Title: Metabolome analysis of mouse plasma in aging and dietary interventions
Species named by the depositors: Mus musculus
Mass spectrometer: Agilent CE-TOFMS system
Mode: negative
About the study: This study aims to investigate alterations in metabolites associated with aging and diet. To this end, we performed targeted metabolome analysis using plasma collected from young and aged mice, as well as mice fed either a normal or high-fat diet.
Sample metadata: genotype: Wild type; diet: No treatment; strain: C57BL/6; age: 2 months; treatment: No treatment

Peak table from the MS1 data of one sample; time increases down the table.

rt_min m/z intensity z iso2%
18.27 119.981 6.2e3 - -
18.27 120.446 4.1e3 - -
18.27 121.284 2.1e3 - -
18.27 118.964 1.6e3 - -
18.28 60.184 6.5e3 - -
18.28 118.147 2.0e3 - -
18.28 124.040 2.0e3 - -
18.28 92.548 1.9e3 - -
18.29 60.166 6.7e3 - -
18.29 61.463 1.7e3 - -
18.29 118.844 1.4e3 - -
18.31 61.281 2.1e3 - -
18.32 60.808 2.8e3 - -
18.32 61.290 2.1e3 - -
18.32 121.457 1.7e3 - -
18.34 59.931 7.6e3 - -
18.34 60.437 4.2e3 - -
18.34 92.218 4.2e3 - -
18.34 120.427 4.1e3 - -
18.34 60.881 2.5e3 - -
18.34 137.047 2.2e3 - -
18.34 61.732 1.5e3 - -
18.35 59.950 7.2e3 - -
18.35 58.793 4.0e3 - -
18.35 121.227 2.1e3 - -
18.35 118.704 1.7e3 - -
18.36 123.993 1.7e3 - -
18.37 92.313 3.3e3 - -
18.37 120.792 2.9e3 - -
18.37 61.710 1.4e3 - -
18.37 117.952 1.4e3 - -
18.38 92.162 5.7e3 - -
18.38 89.027 1.7e3 - -
18.39 194.989 2.6e3 - -
18.41 120.575 3.5e3 - -
18.41 118.097 1.8e3 - -
18.41 121.406 1.8e3 - -
18.42 61.290 2.1e3 - -
18.42 61.390 1.9e3 - -
18.42 118.755 1.7e3 - -
18.42 150.043 1.4e3 - -
18.43 92.190 4.8e3 - -
18.43 120.447 4.1e3 - -
18.43 118.059 1.9e3 - -
18.43 123.989 1.6e3 - -
18.45 121.380 1.8e3 - -
18.45 118.869 1.6e3 - -
18.46 60.518 3.7e3 - -
18.46 92.291 3.5e3 - -
18.46 123.993 1.7e3 - -
18.48 124.035 1.7e3 - -
18.48 65.997 1.5e3 - -
18.49 92.313 3.2e3 - -
18.49 144.991 2.2e3 - -
18.51 92.403 2.6e3 - -
18.51 121.278 1.9e3 - -
18.51 118.520 1.8e3 - -
18.51 77.022 1.7e3 - -
18.52 92.425 2.4e3 - -
18.53 120.702 2.9e3 - -
18.55 60.572 3.6e3 - -
18.55 118.343 2.0e3 - -
18.56 61.564 1.6e3 - -
18.57 120.664 3.1e3 - -
18.57 60.899 2.5e3 - -
18.57 62.094 1.3e3 - -
18.58 58.664 3.9e3 - -
18.58 118.489 1.7e3 - -
18.60 58.981 3.9e3 - -
18.60 118.964 1.7e3 - -
18.61 92.369 2.8e3 - -
18.61 72.995 1.4e3 - -
18.61 94.996 1.4e3 - -
18.62 121.393 1.9e3 - -
18.62 118.837 1.6e3 - -
18.63 194.989 2.4e3 - -
18.64 58.686 4.2e3 - -
18.65 94.016 4.7e3 - -
18.65 60.622 3.3e3 - -
18.65 61.801 1.4e3 - -
18.66 61.454 1.8e3 - -
18.67 58.474 1.8e3 - -
18.68 119.898 6.7e3 - -
18.68 61.299 2.0e3 - -
18.70 61.190 2.2e3 - -
18.70 77.022 1.5e3 - -
18.71 120.274 5.1e3 - -
18.71 117.959 1.5e3 - -
18.72 60.374 4.7e3 - -
18.72 94.991 1.9e3 - -
18.73 60.238 6.0e3 - -
18.73 61.737 1.6e3 - -
18.74 60.591 3.5e3 - -
18.74 144.995 2.2e3 - -
18.74 118.786 1.7e3 - -
18.75 60.845 2.6e3 - -
18.77 120.842 2.6e3 - -
18.77 123.993 1.8e3 - -
18.78 61.911 1.4e3 - -
18.80 58.713 4.0e3 - -
18.80 60.772 2.8e3 - -
18.81 144.991 2.3e3 - -
18.82 59.949 7.5e3 - -
18.83 58.833 4.1e3 - -
18.83 60.518 3.8e3 - -
18.83 60.899 2.4e3 - -
18.83 121.252 2.0e3 - -
18.83 106.021 1.9e3 - -
18.83 124.035 1.9e3 - -
18.83 92.615 1.6e3 - -
18.84 60.401 4.5e3 - -
18.84 60.763 2.8e3 - -
18.84 194.989 2.6e3 - -
18.84 121.470 1.8e3 - -
18.84 61.541 1.6e3 - -
18.86 120.204 6.5e3 - -
18.86 61.568 1.7e3 - -
18.87 60.184 6.6e3 - -
18.87 94.995 1.5e3 - -
18.88 120.173 7.1e3 - -
18.88 58.941 4.6e3 - -
18.88 60.799 3.0e3 - -
18.88 121.310 2.0e3 - -
18.88 118.242 2.0e3 - -
18.88 682.021 1.5e3 1 -
18.90 58.972 4.3e3 - -
18.91 141.014 1.4e3 - -
18.92 60.690 3.2e3 - -
18.93 92.218 4.1e3 - -
18.93 92.291 3.5e3 - -
18.93 118.927 1.7e3 - -
18.94 60.917 2.6e3 - -
18.94 121.227 2.2e3 - -
18.94 118.198 2.0e3 - -
18.94 61.399 1.9e3 - -
18.97 92.358 3.2e3 - -
18.97 61.372 2.1e3 - -
18.97 64.993 1.4e3 - -
18.98 60.166 7.0e3 - -
18.98 61.308 1.9e3 - -
19.00 60.269 5.7e3 - -
19.00 60.582 3.7e3 - -
19.00 61.322 2.1e3 - -
19.01 92.615 1.6e3 - -
19.02 60.776 2.9e3 - -
19.02 120.811 2.6e3 - -
19.02 118.926 1.8e3 - -
19.02 72.995 1.4e3 - -
19.03 61.090 3.2e3 - -
19.03 61.112 2.6e3 - -
19.03 123.993 1.8e3 - -
19.03 77.023 1.6e3 - -
19.04 61.664 1.5e3 - -
19.06 92.587 1.6e3 - -
19.07 60.890 2.5e3 - -
19.08 58.491 2.1e3 - -
19.10 58.563 3.0e3 - -
19.12 60.148 7.2e3 - -
19.12 123.990 1.8e3 - -
19.12 62.062 1.5e3 - -
19.12 121.913 1.3e3 - -
19.14 58.941 4.5e3 - -
19.14 60.573 3.6e3 - -
19.14 58.521 2.6e3 - -
19.14 150.043 1.5e3 - -
19.15 144.995 2.2e3 - -
19.16 120.631 3.3e3 - -
19.17 60.184 6.6e3 - -
19.19 121.342 1.8e3 - -
19.19 89.024 1.6e3 - -
19.19 682.024 1.5e3 - -
19.20 92.162 5.7e3 - -
19.20 92.190 4.8e3 - -
19.21 106.021 1.7e3 - -
19.22 118.401 1.9e3 - -
19.22 123.993 1.7e3 - -
19.24 94.991 1.6e3 - -
19.25 92.688 1.4e3 - -
19.26 194.988 2.5e3 - -
19.26 118.970 1.7e3 - -
19.27 62.061 1.4e3 - -
19.30 61.245 2.1e3 - -
19.30 121.759 1.4e3 - -
19.31 124.035 2.0e3 - -
19.32 61.267 2.1e3 - -
19.32 61.687 1.5e3 - -
19.33 59.940 7.5e3 - -
19.33 120.274 5.1e3 - -
19.33 92.219 4.2e3 - -
19.33 60.803 2.8e3 - -
19.33 118.780 1.6e3 - -
19.36 65.999 1.5e3 - -
19.37 59.909 7.7e3 - -
19.37 58.901 3.9e3 - -
19.37 118.122 1.9e3 - -
19.39 61.340 2.0e3 - -
19.39 118.413 1.8e3 - -
19.40 58.967 4.4e3 - -
19.40 60.681 3.3e3 - -
19.40 61.604 1.7e3 - -
19.41 60.184 6.6e3 - -
19.41 60.482 3.9e3 - -
19.41 120.741 2.8e3 - -
19.41 61.294 2.3e3 - -
19.41 61.454 1.8e3 - -
19.42 61.090 3.0e3 - -
19.42 117.998 1.8e3 - -
19.42 61.572 1.7e3 - -
19.42 118.704 1.6e3 - -
19.43 60.505 3.8e3 - -
19.43 118.888 1.6e3 - -
19.43 61.805 1.4e3 - -
19.44 60.337 5.0e3 - -
19.44 194.988 2.6e3 - -
19.45 120.663 3.2e3 - -
19.46 58.669 3.9e3 - -
19.47 118.761 1.7e3 - -
19.47 236.074 1.6e3 - -
19.49 58.727 4.1e3 - -
19.49 106.025 1.9e3 - -
19.49 118.933 1.6e3 - -
19.49 682.030 1.4e3 - -
19.50 60.166 6.6e3 - -
19.50 92.218 4.5e3 - -
19.50 92.313 3.2e3 - -
19.50 62.135 1.4e3 - -
19.51 60.527 3.7e3 - -
19.51 60.826 2.8e3 - -
19.51 61.163 2.4e3 - -
19.51 62.031 2.2e3 - -
19.51 92.593 1.8e3 - -
19.51 61.518 1.8e3 - -
19.51 61.559 1.6e3 - -
19.52 118.394 1.9e3 - -
19.52 58.452 1.4e3 - -
19.53 121.368 1.9e3 - -
19.54 120.721 2.9e3 - -
19.54 61.181 2.3e3 - -
19.54 118.805 1.6e3 - -
19.55 120.824 2.6e3 - -
19.55 144.995 2.4e3 - -
19.56 60.590 3.6e3 - -
19.57 61.495 1.8e3 - -
19.57 150.048 1.4e3 - -
19.59 61.199 2.3e3 - -
19.59 118.438 1.9e3 - -
19.59 73.031 1.5e3 - -
19.59 61.938 1.4e3 - -
19.60 60.184 6.6e3 - -
19.60 194.984 2.5e3 - -
19.60 61.235 2.2e3 - -
19.60 92.638 1.4e3 - -
19.61 62.024 2.3e3 - -
19.61 121.438 1.8e3 - -
19.61 121.566 1.7e3 - -
19.62 120.222 5.9e3 - -
19.62 144.990 2.3e3 - -
19.62 89.024 1.7e3 - -
19.62 118.774 1.6e3 - -
19.64 121.688 1.5e3 - -
19.65 60.627 3.5e3 - -
19.65 92.426 2.5e3 - -
19.65 121.920 1.5e3 - -
19.66 61.481 1.7e3 - -
19.68 60.383 4.8e3 - -
19.69 58.838 4.2e3 - -
19.69 60.881 2.6e3 - -
19.69 124.035 1.6e3 - -
19.69 62.094 1.3e3 - -
19.70 60.166 7.4e3 - -
19.70 119.930 6.6e3 - -
19.70 123.991 1.8e3 - -
19.71 194.988 2.6e3 - -
19.71 61.554 1.7e3 - -
19.71 94.991 1.7e3 - -
19.71 121.804 1.4e3 - -
19.72 58.767 4.2e3 - -
19.72 61.135 2.5e3 - -
19.72 286.059 1.7e3 - -
19.72 682.021 1.6e3 - -
19.73 58.731 4.2e3 - -
19.73 194.984 2.7e3 - -
19.73 60.908 2.6e3 - -
19.74 60.513 4.0e3 - -
19.74 92.268 3.6e3 - -
19.74 144.995 2.2e3 - -
19.74 65.999 1.5e3 - -
19.75 58.909 4.0e3 - -
19.75 120.651 3.2e3 - -
19.75 121.663 1.5e3 - -
19.76 60.749 3.0e3 - -
19.78 60.437 4.3e3 - -
19.78 94.995 1.5e3 - -
19.79 62.032 2.4e3 - -
19.80 118.464 1.9e3 - -
19.80 682.030 1.4e3 - -
19.81 120.984 2.3e3 - -
19.81 118.933 1.8e3 - -
19.82 119.911 6.8e3 - -
19.82 60.577 3.8e3 - -
19.82 61.090 3.0e3 - -
19.82 121.361 1.9e3 - -
19.82 121.617 1.6e3 - -
19.82 61.774 1.4e3 - -
19.83 119.955 6.5e3 - -
19.83 60.202 6.1e3 - -
19.83 120.357 4.6e3 - -
19.84 61.144 2.4e3 - -
19.85 60.323 5.1e3 - -
19.85 60.944 2.4e3 - -
19.85 118.432 1.8e3 - -
19.90 62.028 2.3e3 - -
19.90 118.230 2.0e3 - -
19.90 65.999 1.3e3 - -
19.92 118.267 2.0e3 - -
19.94 60.391 4.5e3 - -
19.94 61.513 1.7e3 - -
19.94 121.707 1.5e3 - -
19.95 60.166 7.0e3 - -
19.95 120.351 4.6e3 - -
19.95 92.307 3.4e3 - -
19.96 120.255 5.4e3 - -
19.96 60.858 2.7e3 - -
19.96 118.927 1.7e3 - -
19.98 120.173 7.2e3 - -
19.98 92.537 1.8e3 - -
19.99 61.126 2.6e3 - -
19.99 121.239 2.2e3 - -
19.99 106.025 1.9e3 - -
19.99 118.053 1.8e3 - -
19.99 150.043 1.6e3 - -
19.99 61.723 1.6e3 - -
20.01 60.808 2.8e3 - -
20.02 681.036 2.5e3 - -
20.02 121.586 1.5e3 - -
20.03 60.211 6.2e3 - -
20.03 120.906 2.5e3 - -
20.04 121.419 1.8e3 - -
20.04 121.765 1.4e3 - -
20.05 194.984 2.3e3 - -
20.05 144.991 2.3e3 - -
20.05 121.176 2.3e3 - -
20.05 61.481 1.9e3 - -
20.06 58.972 4.3e3 - -
20.06 60.754 3.0e3 - -
20.06 61.417 1.8e3 - -
20.08 120.306 4.7e3 - -
20.08 92.218 4.1e3 - -
20.08 120.990 2.3e3 - -
20.08 61.263 2.1e3 - -
20.08 123.993 1.8e3 - -
20.09 60.600 3.6e3 - -
20.09 150.043 1.3e3 - -
20.11 60.781 2.8e3 - -
20.12 59.950 7.2e3 - -
20.12 60.184 6.6e3 - -
20.14 58.572 3.1e3 - -
20.14 121.329 2.0e3 - -
20.15 118.806 1.6e3 - -
20.18 144.991 2.5e3 - -
20.19 124.034 1.7e3 - -
20.19 250.092 1.4e3 - -
20.19 62.075 1.4e3 - -
20.20 118.122 2.0e3 - -
20.21 119.847 7.8e3 - -
20.21 60.487 4.0e3 - -
20.21 120.651 3.1e3 - -
20.22 60.645 3.3e3 - -
20.22 92.615 1.6e3 - -
20.23 106.025 1.8e3 - -
20.24 58.914 4.2e3 - -
20.24 120.805 2.6e3 - -
20.25 120.173 7.1e3 - -
20.25 118.927 1.7e3 - -
20.25 121.637 1.6e3 - -
20.27 60.166 7.0e3 - -
20.28 92.526 1.8e3 - -
20.28 89.024 1.5e3 - -
20.28 344.977 1.5e3 - -
20.29 60.184 6.9e3 - -
20.29 118.331 2.0e3 - -
20.29 118.971 1.6e3 - -
20.30 92.196 4.6e3 - -
20.30 118.375 1.9e3 - -
20.31 120.446 4.0e3 - -
20.32 59.931 7.6e3 - -
20.32 106.021 1.8e3 - -
20.32 94.991 1.6e3 - -
20.34 120.167 7.0e3 - -
20.34 58.535 3.0e3 - -
20.34 121.406 1.8e3 - -
20.37 120.932 2.4e3 - -
20.37 61.427 1.8e3 - -
20.37 118.596 1.7e3 - -
20.39 58.967 4.4e3 - -
20.39 62.029 2.5e3 - -
20.39 124.035 1.6e3 - -
20.40 92.369 2.8e3 - -
20.41 92.313 3.4e3 - -
20.41 61.381 2.0e3 - -
